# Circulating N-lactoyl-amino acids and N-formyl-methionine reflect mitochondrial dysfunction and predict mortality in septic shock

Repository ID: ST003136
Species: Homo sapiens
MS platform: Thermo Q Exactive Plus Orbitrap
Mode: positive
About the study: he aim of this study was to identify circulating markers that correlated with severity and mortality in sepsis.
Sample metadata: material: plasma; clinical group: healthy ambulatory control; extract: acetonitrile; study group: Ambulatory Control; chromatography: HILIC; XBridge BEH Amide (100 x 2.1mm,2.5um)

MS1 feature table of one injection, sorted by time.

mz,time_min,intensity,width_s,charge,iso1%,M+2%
477.213,4.83,5.7e4,13,-,-,-
82.053,4.83,4.2e4,12,-,-,-
188.092,4.83,3.8e4,8,-,-,-
118.101,4.85,4.0e5,9,-,-,-
118.130,4.85,3.9e5,6,-,-,-
316.982,4.85,3.8e5,4,-,-,-
441.997,4.85,3.6e5,4,-,-,-
162.050,4.85,3.6e5,12,-,-,-
201.984,4.85,2.4e5,8,-,-,-
390.105,4.85,2.3e5,7,-,-,-
134.081,4.85,2.0e5,8,-,-,-
147.076,4.85,1.5e5,8,-,-,-
337.109,4.85,1.4e5,6,-,-,-
181.046,4.85,8.8e4,9,-,-,-
360.112,4.85,8.6e4,13,-,-,-
305.064,4.85,5.8e4,8,-,-,-
87.046,4.85,4.5e4,12,-,-,-
189.123,4.85,3.4e4,12,-,-,-
119.084,4.87,8.2e5,8,-,-,-
420.015,4.87,5.7e5,9,-,-,-
74.024,4.87,5.7e5,6,-,-,-
80.050,4.87,5.3e5,29,-,-,-
98.035,4.87,2.3e5,8,-,-,-
155.082,4.87,2.0e5,7,-,-,-
73.078,4.87,1.8e5,6,-,-,-
307.096,4.87,1.6e5,6,-,-,-
234.027,4.87,1.0e5,6,-,-,-
117.389,4.87,6.7e4,7,-,-,-
146.980,4.87,5.5e4,15,-,-,-
159.064,4.87,5.4e4,6,-,-,-
408.179,4.87,5.4e4,8,-,-,-
493.513,4.87,4.7e4,6,-,-,-
113.060,4.87,4.6e4,12,-,-,-
398.033,4.89,1.0e6,7,-,-,-
493.130,4.89,7.4e5,6,-,-,-
795.059,4.89,3.7e5,7,1,29,39
273.018,4.89,3.4e5,8,-,-,-
585.555,4.89,3.3e5,5,-,-,-
212.103,4.89,3.1e5,5,-,-,-
118.043,4.89,3.0e5,6,-,-,-
315.127,4.89,2.1e5,5,-,-,-
115.061,4.89,1.8e5,8,-,-,-
534.039,4.89,1.7e5,5,-,-,-
400.029,4.89,1.6e5,7,-,-,-
721.560,4.89,1.2e5,5,-,-,-
218.150,4.89,1.2e5,6,-,-,-
471.531,4.89,9.5e4,5,-,-,-
482.522,4.89,9.4e4,6,-,-,-
620.141,4.89,8.3e4,5,-,-,-
650.058,4.89,7.8e4,5,-,-,-
237.087,4.89,6.4e4,5,-,-,-
89.035,4.89,5.8e4,12,-,-,-
112.051,4.89,5.3e4,7,-,-,-
328.067,4.89,5.1e4,6,-,-,-
108.011,4.91,7.0e5,7,-,-,-
167.049,4.91,5.3e5,6,-,-,-
131.082,4.91,4.8e5,6,-,-,-
127.021,4.91,4.3e5,5,-,-,-
618.145,4.91,4.0e5,6,-,-,-
143.049,4.91,3.5e5,6,-,-,-
648.063,4.91,3.4e5,6,-,-,-
130.050,4.91,3.4e5,7,-,-,-
218.092,4.91,3.4e5,6,-,-,-
129.066,4.91,3.2e5,13,-,-,-
158.081,4.91,3.2e5,5,-,-,-
140.071,4.91,2.6e5,6,-,-,-
670.044,4.91,2.5e5,6,-,-,-
743.159,4.91,2.5e5,5,-,-,-
501.066,4.91,2.3e5,5,-,-,-
376.051,4.91,2.2e5,5,-,-,-
596.546,4.91,2.1e5,5,-,-,-
104.082,4.91,2.0e5,6,-,-,-
286.092,4.91,1.9e5,5,-,-,-
659.053,4.91,1.9e5,5,1,53,-
127.019,4.91,1.8e5,7,-,-,-
626.079,4.91,1.7e5,5,-,-,-
99.067,4.91,1.5e5,5,-,-,-
607.537,4.91,1.5e5,5,-,-,-
145.134,4.91,1.4e5,6,-,-,-
159.113,4.91,1.3e5,12,-,-,-
187.071,4.91,1.2e5,5,-,-,-
337.143,4.91,1.1e5,9,-,-,-
120.102,4.91,1.0e5,7,-,-,-
557.125,4.91,8.8e4,5,-,-,-
103.050,4.91,8.5e4,14,-,-,-
283.082,4.91,7.9e4,6,-,-,-
98.071,4.91,7.7e4,39,-,-,-
533.111,4.91,6.9e4,5,-,-,-
733.051,4.91,5.9e4,5,-,-,-
539.022,4.91,5.9e4,5,-,-,-
115.051,4.91,5.5e4,15,-,-,-
172.072,4.91,5.4e4,17,-,-,-
87.055,4.91,3.9e4,13,-,-,-
316.137,4.93,4.8e5,7,-,-,-
322.157,4.93,4.4e5,8,-,-,-
381.106,4.93,4.1e5,6,-,-,-
294.155,4.93,4.1e5,7,-,-,-
300.175,4.93,4.1e5,6,-,-,-
199.001,4.93,4.0e5,57,-,-,-
545.030,4.93,3.0e5,7,1,24,15
114.055,4.93,3.0e5,7,-,-,-
397.080,4.93,2.1e5,6,-,-,-
253.032,4.93,9.9e4,5,-,-,-
132.066,4.93,9.2e4,9,-,-,-
618.528,4.93,8.4e4,5,-,-,-
154.086,4.93,5.4e4,5,-,-,-
142.086,4.93,4.7e4,5,-,-,-
80.964,4.93,4.6e4,5,-,-,-
113.071,4.93,4.5e4,8,-,-,-
171.076,4.95,8.1e5,6,-,-,-
279.084,4.95,3.9e5,6,-,-,-
137.071,4.95,3.8e5,6,-,-,-
184.091,4.95,2.5e5,7,-,-,-
86.060,4.95,2.3e5,8,-,-,-
163.978,4.95,2.0e5,11,-,-,-
244.111,4.95,1.8e5,9,-,-,-
692.026,4.95,1.2e5,7,-,-,-
295.058,4.95,9.3e4,8,-,-,-
239.091,4.95,8.8e4,7,-,-,-
332.111,4.95,8.5e4,8,-,-,-
90.055,4.95,6.2e4,9,-,-,-
70.065,4.97,5.1e5,7,-,-,-
295.000,4.97,2.6e5,11,-,-,-
441.997,4.97,2.6e5,9,-,-,-
350.049,4.97,1.7e5,6,-,-,-
610.975,4.97,1.5e5,5,-,-,-
180.102,4.97,1.4e5,5,-,-,-
124.076,4.97,1.3e5,8,-,-,-
228.010,4.97,1.2e5,7,-,-,-
205.121,4.99,9.3e5,6,-,-,-
116.064,4.99,7.4e5,8,-,-,-
145.050,4.99,5.5e5,6,-,-,-
316.982,4.99,5.0e5,8,-,-,-
185.960,4.99,3.7e5,7,-,-,-
208.140,4.99,3.1e5,6,-,-,-
104.992,4.99,3.0e5,15,-,-,-
128.954,4.99,2.1e5,5,-,-,-
192.069,4.99,1.7e5,6,-,-,-
332.956,4.99,1.1e5,7,-,-,-
224.113,4.99,8.5e4,17,-,-,-
246.095,5.01,5.8e5,5,-,-,-
252.115,5.01,5.2e5,5,-,-,-
168.063,5.01,3.4e5,6,-,-,-
463.979,5.01,3.1e5,6,-,-,-
188.176,5.01,1.9e5,15,-,-,-
522.003,5.01,8.8e4,5,-,-,-
160.037,5.03,6.7e5,7,-,-,-
167.031,5.03,6.2e5,8,-,-,-
228.086,5.03,5.9e5,6,-,-,-
197.090,5.03,5.1e5,6,-,-,-
233.063,5.03,4.5e5,8,-,-,-
359.124,5.03,4.4e5,10,1,19,-
157.097,5.03,4.2e5,10,-,-,-
84.081,5.03,3.9e5,12,-,-,-
430.161,5.03,3.2e5,8,1,24,-
410.064,5.03,3.2e5,5,-,-,-
388.082,5.03,3.1e5,6,-,-,-
251.137,5.03,3.0e5,6,-,-,-
419.104,5.03,2.8e5,5,-,-,-
96.044,5.03,2.8e5,8,-,-,-
501.198,5.03,2.1e5,9,-,-,-
95.060,5.03,1.5e5,7,-,-,-
263.056,5.03,1.4e5,8,-,-,-
289.071,5.03,1.3e5,15,-,-,-
572.235,5.03,1.2e5,20,-,-,-
196.069,5.03,1.2e5,8,-,-,-
457.161,5.03,6.3e4,14,-,-,-
231.134,5.05,6.8e5,7,-,-,-
208.094,5.05,6.1e5,6,-,-,-
74.096,5.05,5.4e5,7,-,-,-
204.030,5.05,3.3e5,8,-,-,-
171.982,5.05,1.0e5,11,-,-,-
425.124,5.05,6.6e4,14,-,-,-
175.108,5.07,9.8e5,13,-,-,-
199.069,5.07,5.1e5,5,-,-,-
396.126,5.07,3.0e5,19,-,-,-
252.095,5.07,2.6e5,5,-,-,-
116.755,5.07,2.1e5,7,-,-,-
115.391,5.07,2.0e5,7,-,-,-
408.074,5.07,1.5e5,8,-,-,-
219.048,5.07,1.3e5,6,-,-,-
224.043,5.07,1.2e5,13,-,-,-
71.062,5.07,9.1e4,8,-,-,-
199.181,5.07,8.4e4,31,-,-,-
212.103,5.07,8.3e4,9,-,-,-
87.045,5.07,6.0e4,10,-,-,-
399.126,5.07,5.7e4,9,-,-,-
158.067,5.09,8.8e5,8,-,-,-
391.102,5.09,7.1e5,17,1,21,-
230.114,5.09,6.8e5,6,-,-,-
403.142,5.09,6.1e5,16,-,-,-
227.083,5.09,3.9e5,7,-,-,-
98.060,5.09,2.7e5,7,-,-,-
102.055,5.09,2.5e5,19,-,-,-
390.105,5.09,2.1e5,12,-,-,-
359.135,5.09,2.0e5,10,-,-,-
402.146,5.09,1.6e5,7,-,-,-
218.092,5.09,1.3e5,9,-,-,-
541.083,5.09,1.0e5,10,-,-,-
123.055,5.09,9.8e4,17,-,-,-
